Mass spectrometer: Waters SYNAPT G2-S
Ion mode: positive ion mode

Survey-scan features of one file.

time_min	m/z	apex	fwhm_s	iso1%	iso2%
4.35	381.1097	5.9e2	229	-	-
4.35	371.0635	5.6e2	168	-	-
4.35	178.1225	5.5e2	151	-	-
4.35	611.3562	5.2e2	33	-	-
4.35	376.3523	4.2e2	29	-	-
4.35	402.4083	4.0e2	70	-	-
4.35	136.0617	3.8e2	61	-	-
4.35	669.6170	3.5e2	77	-	-
4.41	541.2590	1.3e3	192	-	-
4.41	701.4140	1.3e3	49	55	-
4.41	673.3362	6.9e2	167	-	-
4.41	250.1894	5.8e2	17	-	-
4.41	284.2945	4.9e2	49	-	-
4.41	505.0982	4.9e2	24	-	-
4.41	703.4996	4.5e2	29	-	-
4.41	278.1061	4.3e2	29	-	-
4.41	761.5940	4.1e2	15	-	-
4.41	644.4901	3.9e2	33	-	-
4.41	104.1072	3.8e2	45	-	-
4.47	803.6585	8.6e2	57	-	-
4.47	788.5972	7.0e2	29	-	-
4.47	311.2939	5.9e2	86	-	-
4.47	369.4261	5.6e2	114	-	-
4.47	783.1381	5.3e2	32	-	-
4.47	415.2504	4.6e2	135	-	-
4.47	186.1857	4.2e2	74	-	-
4.47	153.0910	4.0e2	29	-	-
4.47	325.3275	3.7e2	32	-	-
4.47	461.1968	3.4e2	33	-	-
4.47	808.7294	3.1e2	65	-	-
4.55	305.1564	1.3e3	187	-	-
4.55	789.6417	7.8e2	98	-	-
4.55	710.2033	7.2e2	106	-	-
4.55	347.3121	5.6e2	77	-	-
4.55	313.3204	5.2e2	79	-	-
4.55	503.3319	4.8e2	29	-	-
4.55	498.2387	4.2e2	62	-	-
4.61	829.6484	7.4e2	57	-	-
4.61	665.4195	5.6e2	77	-	-
4.61	815.6254	5.2e2	69	-	-
4.61	309.2189	4.9e2	22	-	-
4.61	363.3092	4.6e2	208	-	-
4.61	655.3736	4.1e2	40	-	-
4.69	585.2840	9.8e2	102	-	-
4.69	241.2710	8.2e2	123	-	-
4.69	153.1387	7.8e2	134	-	-
4.69	707.1352	6.9e2	24	-	-
4.69	815.6581	6.6e2	69	-	-
4.69	410.1841	5.7e2	192	-	-
4.69	591.3828	5.4e2	36	-	-
4.69	753.2361	5.4e2	69	-	-
4.69	349.3278	5.2e2	66	-	-
4.69	693.1759	4.7e2	134	-	-
4.69	225.1957	4.5e2	66	-	-
4.69	761.5660	4.3e2	54	-	-
4.69	399.3540	4.0e2	40	-	-
4.69	267.2026	3.9e2	49	-	-
4.74	349.1823	1.0e3	335	-	-
4.74	522.5932	7.5e2	203	-	-
4.74	827.6608	3.4e2	32	-	-
4.74	359.2381	3.3e2	24	-	-
4.74	824.5455	3.3e2	40	-	-
4.74	832.6995	3.3e2	29	-	-
4.83	787.6181	7.1e2	89	-	-
4.83	427.3872	5.1e2	98	-	-
4.83	405.2245	4.9e2	61	-	-
4.83	283.0522	4.1e2	44	-	-
4.83	549.4815	3.6e2	29	-	-
4.88	306.3053	1.4e3	264	-	-
4.88	813.6233	9.1e2	20	74	-
4.88	839.6438	8.4e2	37	-	-
4.88	483.2146	6.4e2	33	-	-
4.88	351.1436	5.8e2	17	-	-
4.88	761.5890	4.7e2	29	-	-
4.88	343.0126	3.3e2	29	-	-
4.94	786.5955	9.5e2	54	-	-
4.94	836.2185	8.4e2	29	-	-
4.94	837.6022	7.7e2	175	-	-
4.94	847.6965	5.1e2	61	-	-
4.94	732.5362	4.9e2	49	-	-
4.94	505.1060	4.8e2	32	-	-
4.94	322.1329	4.4e2	57	-	-
4.94	331.1517	4.4e2	49	-	-
5.02	430.3868	1.3e3	98	-	-
5.02	702.4079	1.2e3	77	60	-
5.02	818.6696	9.2e2	178	-	-
5.02	383.2475	9.0e2	40	-	-
5.02	247.2168	8.0e2	12	-	-
5.02	745.5484	7.5e2	69	-	-
5.02	608.3911	7.1e2	89	-	-
5.02	835.5933	6.6e2	114	-	-
5.02	761.3867	6.5e2	205	-	-
5.02	773.5732	6.4e2	49	-	-
5.02	717.3639	5.5e2	99	-	-
5.02	459.3054	5.2e2	81	-	-
5.02	278.9532	5.2e2	32	-	-
5.02	824.7617	5.1e2	57	-	-
5.02	119.0881	5.0e2	65	-	-
5.02	846.7150	4.6e2	44	-	-
5.02	485.2977	4.2e2	45	-	-
5.02	747.5371	3.8e2	54	-	-
5.02	393.2948	2.9e2	37	-	-
5.08	818.6592	1.1e3	45	37	-
5.08	787.5851	8.0e2	82	-	-
5.08	688.2074	8.0e2	45	-	-
5.08	512.4136	7.6e2	65	-	-
5.08	166.1332	7.4e2	86	-	-
5.08	341.3520	7.0e2	89	-	-
5.08	603.5261	5.6e2	212	-	-
5.08	367.1533	5.1e2	37	-	-
5.08	719.5166	4.8e2	33	-	-
5.08	703.5042	4.5e2	29	-	-
5.08	185.1643	4.3e2	29	-	-
5.08	240.9858	3.8e2	40	-	-
5.08	183.1596	3.6e2	24	-	-
5.08	696.4361	3.3e2	37	-	-
5.16	438.3155	4.9e2	114	-	-
5.16	747.5565	4.8e2	32	-	-
5.16	783.1437	4.7e2	101	-	-
5.16	706.5026	4.6e2	37	-	-
5.16	605.4015	4.4e2	29	-	-
5.16	238.1798	4.4e2	49	-	-
5.16	104.1068	4.4e2	61	-	-
5.22	139.1228	7.5e2	163	-	-
5.22	401.2697	4.8e2	24	-	-
5.22	360.9562	4.3e2	45	-	-
5.30	629.3106	8.7e2	123	-	-
5.30	439.1898	7.4e2	29	-	-
5.30	523.2990	6.0e2	77	-	-
5.30	781.1340	5.9e2	70	-	-
5.30	759.5614	5.2e2	82	-	-
5.30	461.1939	4.8e2	25	-	-
5.30	193.1693	4.0e2	49	-	-
5.30	343.0166	4.0e2	37	-	-
5.36	835.2217	1.1e3	49	-	-
5.36	832.6908	7.6e2	20	-	-
5.36	829.6796	6.1e2	25	-	-
5.36	613.1704	5.5e2	65	-	-
5.36	805.4115	4.5e2	37	-	-
5.36	393.2072	4.2e2	98	-	-
5.36	210.1120	3.3e2	20	-	-
5.36	454.2108	3.3e2	40	-	-
5.36	389.3942	2.9e2	29	-	-
5.42	815.6566	8.9e2	40	-	-
5.42	210.1843	6.1e2	86	-	-
5.42	734.5344	5.2e2	89	-	-
5.42	277.1894	4.8e2	205	-	-
5.42	517.3477	4.0e2	73	-	-
5.42	212.1642	3.9e2	32	-	-
5.50	688.1945	9.8e2	155	-	-
5.50	836.2460	7.5e2	29	-	-
5.50	613.1870	7.2e2	33	-	-
5.50	804.6534	7.1e2	155	-	-
5.50	607.3824	5.1e2	33	-	-
5.50	786.5836	4.2e2	20	-	-
5.50	702.4202	3.8e2	24	-	-
5.56	227.1825	8.5e2	163	-	-
5.56	286.3096	8.5e2	212	-	-
5.56	665.4196	5.7e2	29	-	-
5.56	719.5080	5.6e2	29	-	-
5.56	293.1844	5.4e2	40	-	-
5.56	466.3465	4.6e2	148	-	-
5.56	318.2786	4.3e2	65	-	-
5.64	842.6723	1.2e3	49	-	-
5.64	415.2520	7.4e2	50	-	-
5.64	252.1700	7.1e2	69	-	-
5.64	353.2187	6.9e2	82	-	-
5.64	621.3866	6.1e2	37	-	-
5.64	731.5223	4.9e2	40	-	-
5.64	817.6301	4.4e2	32	-	-
5.64	403.3586	3.9e2	57	-	-
5.64	380.2907	3.4e2	33	-	-
5.64	158.1541	3.3e2	29	-	-
5.70	723.5041	8.2e2	57	-	-
5.70	259.2815	7.5e2	291	-	-
5.70	266.1957	6.6e2	82	-	-
5.70	828.6461	6.3e2	126	-	-
5.70	376.3570	5.9e2	24	-	-
5.70	223.2159	5.6e2	90	-	-
5.70	236.1638	5.2e2	81	-	-
5.70	349.3279	5.1e2	97	-	-
5.70	760.5704	4.5e2	32	-	-
5.70	441.2954	4.0e2	49	-	-
5.70	405.2228	4.0e2	24	-	-
5.78	111.0918	1.1e3	69	-	-
5.78	483.2185	7.6e2	135	-	-
5.78	170.1286	7.4e2	57	-	-
5.78	813.5982	6.6e2	213	-	-
5.78	673.3344	6.4e2	49	-	-
5.78	310.2185	6.3e2	69	-	-
5.78	473.3217	4.1e2	62	-	-
5.78	591.3802	3.9e2	37	-	-
5.78	327.0758	3.5e2	24	-	-
5.78	437.2326	3.2e2	49	-	-
5.84	182.1901	1.4e3	143	-	-
5.84	276.1572	1.2e3	29	-	-
5.84	831.6634	6.9e2	40	-	-
5.84	335.1237	6.4e2	49	-	-
5.84	629.3159	5.3e2	33	-	-
5.84	761.5806	5.1e2	74	-	-
5.84	685.4280	4.5e2	94	-	-
5.84	762.5616	3.9e2	61	-	-
5.84	184.1690	3.4e2	33	-	-
5.89	752.2306	1.1e3	45	-	-
5.89	787.5987	1.0e3	254	75	-
5.89	780.1375	8.2e2	37	-	-
5.89	357.2450	7.0e2	33	-	-
5.89	814.6366	6.0e2	54	-	-
5.89	746.5563	5.7e2	159	-	-
5.89	180.1020	5.2e2	29	-	-
5.89	497.2405	5.1e2	36	-	-
5.89	547.3524	3.2e2	54	-	-
5.97	311.2442	6.6e2	49	-	-
5.97	309.1879	4.7e2	37	-	-
5.97	523.4692	4.5e2	49	-	-
5.97	811.6048	4.0e2	42	-	-
5.97	773.6069	3.6e2	33	-	-
6.03	459.2820	7.0e2	37	-	-
6.03	313.3212	6.2e2	86	-	-
6.03	298.1862	5.6e2	54	-	-
6.03	252.2068	5.0e2	61	-	-
6.03	802.6377	4.8e2	65	-	-
6.03	239.1479	4.2e2	29	-	-
6.03	211.1810	4.2e2	33	-	-
6.03	204.1130	3.7e2	37	-	-
6.03	197.1282	3.7e2	40	-	-
6.11	176.1275	1.4e3	42	-	-
6.11	112.1121	6.8e2	62	-	-
6.11	527.2419	6.0e2	224	-	-
6.11	237.1592	5.0e2	37	-	-
6.11	836.5987	3.9e2	29	-	-
6.11	348.1547	3.6e2	40	-	-
6.17	701.3970	9.9e2	20	-	-
6.17	842.6635	9.5e2	45	-	-
6.17	841.6475	9.3e2	29	-	-
6.17	668.6185	6.0e2	86	-	-
6.17	322.1333	4.7e2	49	-	-
6.17	703.4182	4.2e2	52	-	-
6.17	511.2128	4.2e2	24	-	-
6.25	325.1870	1.0e3	99	-	-
6.25	813.6376	7.5e2	114	-	-
6.25	188.1277	6.7e2	98	-	-
6.25	298.1891	5.8e2	17	-	-
6.25	281.0980	4.9e2	69	-	-
6.25	290.1739	4.4e2	29	-	-
6.25	804.6593	4.3e2	45	-	-
6.25	811.5946	4.2e2	25	-	-
6.25	297.2176	4.1e2	98	-	-
6.25	717.3613	4.0e2	70	-	-
6.25	397.2510	3.9e2	36	-	-
6.25	837.5869	3.9e2	29	-	-
6.25	360.9574	3.7e2	24	-	-
6.25	839.6092	3.2e2	15	-	-
6.31	829.6548	9.3e2	24	-	-
6.31	803.6336	7.5e2	52	-	-
6.31	371.3257	7.1e2	156	-	-
6.31	102.9685	6.4e2	61	-	-
6.31	732.1315	4.4e2	37	-	-
6.31	786.5853	4.3e2	29	-	-
6.31	805.6518	4.2e2	61	-	-
6.31	467.1876	3.8e2	49	-	-
6.31	781.1323	3.7e2	20	-	-
6.31	720.5223	3.4e2	24	-	-
6.37	280.1897	9.4e2	160	-	-
6.37	816.6476	7.6e2	109	-	-
6.37	775.6056	6.1e2	77	-	-
6.37	324.1999	5.9e2	163	-	-
6.37	799.6175	5.7e2	82	-	-
6.37	731.5259	5.6e2	29	-	-
6.37	564.3579	5.0e2	123	-	-
6.37	607.3844	4.6e2	37	-	-
6.37	278.9523	4.6e2	45	-	-
6.37	673.3414	4.5e2	40	-	-
6.37	746.5398	4.3e2	37	-	-
6.37	547.3576	4.3e2	37	-	-
6.37	719.5166	4.2e2	36	-	-
6.37	802.6238	4.2e2	62	-	-
6.37	177.1305	4.2e2	33	-	-
6.45	827.6527	7.9e2	29	-	-
6.45	817.6439	7.6e2	45	-	-
6.45	787.5853	6.6e2	49	-	-
6.45	351.1399	5.5e2	86	-	-
6.45	664.4439	5.2e2	32	-	-
6.45	561.3736	5.0e2	37	-	-
6.45	621.3957	4.4e2	73	-	-
6.45	846.6720	3.8e2	32	-	-
6.51	752.2273	9.3e2	44	-	-
6.51	162.1121	9.2e2	45	-	-
6.51	413.2672	5.9e2	45	-	-
6.51	477.3006	5.3e2	102	-	-
6.51	318.2787	4.6e2	65	-	-
6.51	773.5967	4.4e2	21	-	-
6.51	272.1609	4.2e2	37	-	-
6.51	459.2711	4.2e2	37	-	-
6.59	466.3449	4.8e2	37	-	-
6.59	320.2927	4.8e2	44	-	-
6.59	234.1699	4.5e2	24	-	-
6.65	439.1886	7.1e2	29	-	-
6.65	663.4657	5.3e2	33	-	-
6.65	423.2176	5.1e2	32	-	-
6.65	379.1912	4.7e2	102	-	-
6.65	269.2660	4.5e2	49	-	-
6.65	250.1922	3.6e2	24	-	-
6.73	759.5589	6.0e2	70	-	-
6.73	629.3100	4.3e2	17	-	-
6.85	120.9820	7.2e2	57	-	-
6.85	112.0520	3.9e2	25	-	-
6.85	363.1654	3.8e2	70	-	-
6.93	360.1781	9.7e2	36	-	-
6.93	773.5779	5.8e2	40	-	-
6.93	361.1707	5.4e2	45	-	-
6.93	665.4185	4.4e2	44	-	-
6.98	788.6124	1.0e3	81	-	-
6.98	335.1089	9.4e2	53	-	-
6.98	814.6352	9.2e2	82	-	-
6.98	839.6544	8.2e2	34	-	-
6.98	210.1842	7.3e2	54	-	-
6.98	195.1214	7.3e2	24	-	-
6.98	125.1069	6.9e2	70	-	-
6.98	476.3049	6.3e2	261	-	-
6.98	840.6458	5.7e2	25	-	-
6.98	397.2561	5.0e2	17	-	-
7.07	832.6815	1.3e3	66	-	-
7.07	509.3576	1.1e3	42	-	-
7.07	780.1358	1.0e3	24	-	-
7.07	312.2284	9.7e2	32	-	-
7.07	613.1547	6.3e2	37	-	-
7.07	178.1229	5.6e2	79	-	-
7.07	315.1760	4.9e2	25	-	-
7.12	827.6470	1.4e3	57	73	-
7.12	302.2425	9.1e2	37	-	-
7.12	745.5455	8.9e2	29	-	-
7.12	790.6408	7.9e2	42	-	-
7.12	495.2631	7.7e2	49	-	-
7.12	173.0784	7.4e2	24	-	-
7.12	309.1654	7.0e2	37	-	-
7.12	193.1074	6.3e2	37	-	-
7.12	615.3972	6.2e2	22	-	-
7.12	703.4969	6.0e2	57	-	-
7.12	237.1585	5.9e2	81	-	-
7.12	156.1492	5.7e2	32	-	-
7.21	297.2156	1.4e3	37	-	-
7.21	702.4055	1.3e3	49	35	-
7.21	207.0319	1.2e3	54	-	-
7.21	294.2157	1.1e3	16	-	-
7.21	342.0174	9.8e2	46	-	-
7.21	439.1954	9.4e2	61	-	-
7.21	803.6583	8.5e2	32	-	-
7.21	458.2734	8.1e2	37	-	-
7.21	379.1357	7.6e2	71	-	-
7.21	824.5516	7.5e2	57	-	-
7.21	291.0819	7.3e2	45	-	-
7.21	291.2095	7.3e2	37	-	-
7.21	519.1767	7.0e2	34	-	-
7.21	371.1013	5.7e2	46	-	-
7.21	520.3300	5.6e2	266	-	-
7.21	351.1414	5.5e2	98	-	-
7.21	191.1430	4.9e2	37	-	-
7.21	629.3105	4.8e2	61	-	-
7.21	732.5463	4.4e2	74	-	-
7.27	846.6944	1.4e3	57	-	-
7.27	206.1171	1.4e3	41	-	-
7.27	813.6273	1.3e3	71	-	-
7.27	102.0914	1.3e3	46	-	-
7.27	231.0833	1.2e3	37	-	-
7.27	763.2108	1.1e3	37	-	-
7.27	166.0860	1.0e3	46	-	-
7.27	253.1910	9.5e2	54	-	-
7.27	225.1593	9.5e2	57	-	-
7.27	413.2625	8.3e2	29	-	-
7.27	277.1898	8.2e2	41	-	-
7.27	533.3406	7.9e2	123	-	-
7.27	577.3671	7.6e2	29	-	-
7.27	181.1330	7.4e2	66	-	-
7.27	379.1928	7.1e2	34	-	-
7.27	206.1509	6.2e2	34	-	-
7.27	195.1131	6.2e2	41	-	-
7.27	327.1875	6.1e2	34	-	-
7.27	210.1553	5.9e2	41	-	-
7.27	197.1287	5.8e2	25	-	-
7.27	247.0569	5.5e2	25	-	-
7.27	227.2000	5.4e2	46	-	-
7.27	417.0327	5.4e2	37	-	-
7.27	653.3587	5.2e2	34	-	-
7.33	787.6090	1.4e3	46	-	-
7.33	841.6708	1.3e3	46	-	-
7.33	266.9991	1.0e3	49	-	-
7.33	383.2495	1.0e3	81	-	-
7.33	291.1619	1.0e3	16	-	-
7.33	485.2981	1.0e3	29	-	-
7.33	666.6610	9.5e2	24	-	-
7.33	395.1661	8.6e2	237	-	-
7.33	310.2200	8.4e2	49	-	-
7.33	289.1408	7.7e2	82	-	-
7.33	325.2083	7.6e2	41	-	-
7.33	195.1853	7.5e2	258	-	-
7.33	607.3858	7.3e2	49	-	-
7.33	833.6804	7.1e2	32	-	-
7.33	819.6658	7.1e2	41	-	-
7.33	786.5946	6.8e2	66	-	-
